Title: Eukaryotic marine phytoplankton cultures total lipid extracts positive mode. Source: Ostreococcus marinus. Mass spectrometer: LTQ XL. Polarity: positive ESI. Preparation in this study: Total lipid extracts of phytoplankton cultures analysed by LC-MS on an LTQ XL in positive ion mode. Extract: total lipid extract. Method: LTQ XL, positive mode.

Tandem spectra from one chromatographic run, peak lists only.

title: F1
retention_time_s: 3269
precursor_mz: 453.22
masses: [131.0226,138.9966,157.0283,159.1712,161.0851,171.0453,173.1726,177.0682,185.1281,194.9706,199.0957,212.9890,241.2083,259.2378,299.1009]
heights: [2,26,4,3,4,6,3,3,4,100,3,12,27,2,3]

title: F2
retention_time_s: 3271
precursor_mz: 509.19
masses: [200.9766,212.9532,307.1309,308.3155,309.2606,310.3130,427.2555,428.1727,429.2101,430.3184,440.9181,445.2147,446.2660,447.2471,490.3755,491.1959,492.1951]
heights: [3,3,4,8,74,7,4,16,100,8,2,4,11,2,7,21,3]

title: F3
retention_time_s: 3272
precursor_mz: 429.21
masses: [119.1106,131.0487,133.1134,134.0449,135.0917,136.9659,138.9346,145.0845,147.0547,149.1321,155.0690,161.1688,173.0435,177.0302,178.0779,187.1653,191.2079,195.0074,196.0328,212.9285,215.1476,217.1939,233.2645,235.1428,238.0772,249.1404,256.1605,257.2946,275.2171,291.1372]
heights: [4,6,3,2,5,6,91,6,9,7,8,6,5,100,6,3,5,85,3,6,4,23,3,9,2,3,2,12,12,4]

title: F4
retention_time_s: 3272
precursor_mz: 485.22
masses: [200.9773,285.1724,286.2875,405.1816,406.2386,416.7555,467.1361]
heights: [2,70,3,100,4,4,21]

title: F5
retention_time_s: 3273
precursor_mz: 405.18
masses: [136.9146,138.9298,148.9517,176.9200,195.0822,267.2299]
heights: [4,100,2,90,28,5]

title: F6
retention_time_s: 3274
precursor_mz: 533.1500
masses: [161.0639,171.1387,173.0683,175.1837,195.0355,201.0729,213.0976,241.1724,259.1340,315.1848,333.2289,334.2263,453.1865,454.3073,470.2518,515.1517,516.2007]
heights: [4,2,2,2,10,3,6,16,5,3,73,5,100,9,3,41,4]

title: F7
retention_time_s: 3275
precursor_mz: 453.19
masses: [128.9681,131.0524,138.9915,145.0452,159.1081,161.1162,171.0769,173.1004,176.9999,185.0614,194.9983,212.9975,241.2281]
heights: [3,3,28,3,3,3,6,3,4,4,100,8,29]

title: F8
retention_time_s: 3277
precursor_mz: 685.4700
masses: [206.9763,221.1381,267.0132,324.9822,341.0724,342.0404,343.0452,355.0592,356.1518,357.0601,429.0521,430.0050,431.0148,467.4575,547.8136,548.6891,549.7919,550.7642,569.0699,570.8334,616.5657,617.7501,618.6929,626.5284,628.6679,637.7086,638.7181,649.1943,666.6218,667.4567]
heights: [2,3,4,4,44,13,10,21,5,5,100,29,19,2,3,4,3,2,2,2,6,5,3,4,4,3,5,3,4,3]

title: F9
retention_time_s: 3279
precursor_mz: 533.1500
masses: [159.1096,161.1034,171.1411,185.0971,194.9697,199.2037,201.0533,212.9884,241.1743,259.1445,315.1962,333.2366,334.2826,453.2025,454.2167,470.2639,515.1080,516.1485]
heights: [2,3,3,2,10,2,4,6,17,4,2,77,5,100,7,4,44,4]

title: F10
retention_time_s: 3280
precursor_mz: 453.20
masses: [128.0877,131.0192,133.0514,138.9814,145.1095,157.1228,159.1023,161.0820,171.1349,173.0536,175.1825,177.0661,185.1078,187.0019,195.0336,199.2100,201.2431,213.0652,241.0557]
heights: [2,3,2,30,4,3,6,4,5,6,2,3,4,2,100,5,3,11,29]

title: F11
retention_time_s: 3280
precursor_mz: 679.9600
masses: [410.4969,413.3023,414.4765,438.4722,460.5236,476.9332,484.7703,496.4248,542.6101,543.7761,544.6653,551.8181,552.6600,560.9664,562.8527,605.3286,610.6696,611.6491,612.7414,619.4047,620.5952,621.7304,622.6967,623.4959,624.3201,632.7267,633.9505,634.5886,645.2823,649.9580,655.3119,658.2327,660.7193,661.3439,662.5963,663.3417]
heights: [3,5,4,3,4,7,6,4,12,4,8,3,8,3,10,3,16,5,13,3,5,3,12,4,4,6,5,3,4,3,4,4,4,20,16,100]

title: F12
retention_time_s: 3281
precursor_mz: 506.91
masses: [195.1077,200.9625,213.0539,215.2060,305.2585,306.1914,307.2076,392.8988,420.7458,425.2269,426.3368,427.1798,437.7509,438.7799,445.2177,488.1397,489.1394]
heights: [5,2,3,6,8,15,74,3,2,10,35,100,3,5,47,13,31]

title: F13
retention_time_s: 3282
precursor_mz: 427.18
masses: [131.1414,133.1050,135.0600,136.1038,136.9667,138.9734,144.8910,146.8692,149.0806,154.9319,156.9424,159.0125,161.0561,171.2058,173.0596,175.1978,176.0554,177.0320,178.0879,182.9987,185.1759,187.1074,193.0062,194.9627,196.1107,199.0409,213.2217,214.2255,215.1931,223.0453,233.2263,237.0796,249.0695,250.0879,252.9884,273.3161]
heights: [8,4,5,4,8,70,5,3,3,5,7,13,3,10,5,4,3,74,3,3,4,5,5,100,7,5,6,4,16,5,4,4,21,3,3,3]

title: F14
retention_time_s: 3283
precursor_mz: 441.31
masses: [170.8500,189.0071,247.0627,254.8162,258.8018,268.9829,288.8522,304.8589,306.0187,311.2650,315.0963,316.0947,322.9280,324.8683,325.8798,326.6943,354.9147,363.2809,364.1279,371.7871,372.7527,373.7690,380.0299,380.9014,382.8426,384.0716,384.9994,394.9405,395.8906,398.9258,411.2274,421.9346,423.0708,424.0027,425.2475,433.3905]
heights: [10,3,4,3,4,3,3,15,3,3,100,16,6,6,3,12,5,4,3,14,27,9,13,39,23,24,8,16,3,4,4,6,22,7,3,3]

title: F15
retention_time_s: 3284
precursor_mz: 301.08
masses: [170.9605,171.9634,189.0414,189.9245]
heights: [97,14,100,4]

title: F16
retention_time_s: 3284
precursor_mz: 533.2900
masses: [161.1445,171.1037,185.0620,194.9607,201.0755,212.9986,241.1313,242.1307,243.2359,259.1997,315.2177,333.2132,334.2768,453.1887,454.3038,470.2230,515.1142,516.1489]
heights: [3,3,2,9,3,6,16,3,2,5,2,74,9,100,13,3,39,7]

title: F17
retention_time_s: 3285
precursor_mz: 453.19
masses: [133.0010,138.9882,145.0746,155.0607,159.0204,161.1314,171.0862,173.1302,175.2184,177.0466,185.1641,195.0404,196.0918,199.1273,212.9820,241.2002,259.2134,315.2509]
heights: [2,32,4,3,4,3,7,3,3,5,4,100,2,4,12,27,2,3]

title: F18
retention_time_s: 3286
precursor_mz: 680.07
masses: [409.2654,413.3370,460.7422,479.2366,480.3486,484.9627,541.5439,542.7695,544.0218,544.7902,550.8347,560.7049,593.0057,610.2015,610.8240,611.6949,612.5911,620.6894,622.6512,623.4025,632.7243,634.3210,643.2688,644.1490,660.4286,661.3878,662.8556,663.4830,678.4843]
heights: [3,3,4,3,2,3,3,10,4,6,2,2,2,4,9,3,8,3,5,5,6,4,2,3,4,11,29,100,9]

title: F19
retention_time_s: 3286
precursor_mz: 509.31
masses: [194.9438,200.9147,307.0710,308.2119,309.1811,310.3438,372.7790,392.8572,427.2097,428.1633,429.1904,430.2707,440.9450,445.1743,446.2866,448.7765,450.8054,462.9009,490.1480,491.1672,492.2147]
heights: [3,3,7,16,72,13,2,4,6,24,100,13,4,3,7,2,3,3,7,24,7]

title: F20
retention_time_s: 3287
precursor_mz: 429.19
masses: [119.1500,131.1208,135.0384,139.0092,140.0604,145.1256,149.1072,151.1816,154.9720,160.9975,162.0775,163.1124,164.1943,172.1774,175.2093,176.9895,178.0965,187.0350,195.0214,195.9256,199.1463,201.1227,209.1110,213.0771,216.1710,217.2518,223.1733,233.0232,234.0572,235.2389,249.0255,254.1539,257.1887,273.1556,275.2766,291.2940]
heights: [3,4,4,96,7,3,5,4,8,5,4,9,3,4,4,100,6,4,70,3,4,4,3,5,6,20,5,5,5,6,3,4,14,4,16,10]

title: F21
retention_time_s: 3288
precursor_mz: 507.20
masses: [194.9974,200.9355,213.1580,214.0592,215.1436,305.1696,306.2996,307.2227,308.2480,370.7787,425.1689,426.2635,427.2373,428.3383,438.8513,445.1855,448.7659,488.1210,489.1662,490.1728]
heights: [7,3,3,2,6,9,17,68,5,2,9,35,100,10,4,38,3,10,29,4]

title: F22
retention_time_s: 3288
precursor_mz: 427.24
masses: [120.9773,128.0700,131.1499,134.9763,136.1337,139.0108,145.0008,147.0841,150.0410,154.9434,157.0039,158.0855,159.1442,161.0658,171.0730,175.0063,176.9357,177.9110,184.9456,186.0873,188.2287,189.1540,195.0251,198.2010,205.1170,213.1471,214.2715,215.2213,219.1957,222.9424,237.1226,249.0335,272.2405,273.1871,289.2416,405.7947]
heights: [3,3,7,4,4,79,5,4,3,8,4,3,6,6,6,4,70,5,4,3,3,5,100,3,4,6,5,16,4,8,7,18,5,5,7,4]

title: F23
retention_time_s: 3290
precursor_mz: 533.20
masses: [161.1333,175.1376,185.0572,195.0764,200.9041,213.0617,241.1430,259.1566,315.1807,333.2009,334.2695,453.1832,454.3007,464.7692,470.2419,515.1522,516.2504]
heights: [3,2,2,11,3,6,18,6,2,77,9,100,13,4,3,37,6]

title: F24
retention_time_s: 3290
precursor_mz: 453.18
masses: [133.1423,138.9476,145.1839,149.0623,159.1055,161.1602,171.0788,173.0938,175.1646,176.9564,185.1167,195.0717,213.0530,241.2277]
heights: [2,30,3,2,2,3,7,2,3,5,5,100,12,23]

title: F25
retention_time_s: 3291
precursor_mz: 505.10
masses: [195.0660,201.0288,213.0565,231.2263,305.1841,306.3618,368.9326,388.8498,425.1455,426.1859,435.9279,436.7864,443.2366,444.6542,446.9003,487.0991]
heights: [5,3,8,4,70,2,3,2,100,5,2,6,2,2,2,33]

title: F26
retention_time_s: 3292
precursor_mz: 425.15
masses: [117.1101,128.0316,129.0586,131.0375,132.9732,137.0471,138.8854,145.0563,147.0582,155.1268,157.1530,158.9567,160.9719,169.0920,171.1747,173.0243,175.1071,177.0304,183.1613,184.1678,185.1081,187.2100,193.0507,194.9786,196.1625,198.9415,213.1651,222.9681,227.0722,229.0487,230.7511,236.8868,248.9903,271.1400,398.4335,407.3114]
heights: [2,4,8,7,4,3,75,6,7,6,6,4,4,5,7,3,4,66,2,2,7,5,4,100,3,6,39,15,3,4,7,6,28,7,3,4]

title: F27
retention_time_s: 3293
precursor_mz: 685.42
masses: [266.9541,295.1007,325.0226,340.9642,342.1011,343.0673,355.0811,356.0929,357.1618,428.9544,429.9312,431.0435,444.9421,467.4578,502.8275,546.7416,547.8467,548.5950,550.6807,557.7490,558.7448,568.5544,615.7235,616.7897,617.6426,623.1947,628.7188,637.9431,638.9450,639.8903,666.2804,667.5035]
heights: [7,2,5,46,12,11,19,7,3,100,35,16,5,4,3,3,3,6,4,2,3,2,3,4,3,2,2,3,8,2,5,8]

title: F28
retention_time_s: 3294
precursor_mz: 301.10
masses: [153.0753,170.9476,172.0549,188.9811,190.0010]
heights: [2,100,15,92,6]

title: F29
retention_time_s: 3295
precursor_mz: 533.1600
masses: [159.1088,161.1594,171.1342,172.9967,185.0537,195.0523,199.0992,201.0413,213.0648,241.1430,259.1646,315.2704,333.2272,334.2386,453.1981,454.2227,464.7955,470.2419,515.1777,516.1904]
heights: [2,3,3,2,2,10,3,2,6,20,3,2,79,9,100,13,3,3,41,6]

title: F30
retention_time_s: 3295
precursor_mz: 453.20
masses: [129.0643,138.8997,145.0526,154.9745,159.1049,161.1234,171.1858,173.1074,177.0256,185.1115,195.0375,213.0087,241.1834]
heights: [3,26,3,3,5,3,4,3,3,3,100,8,24]
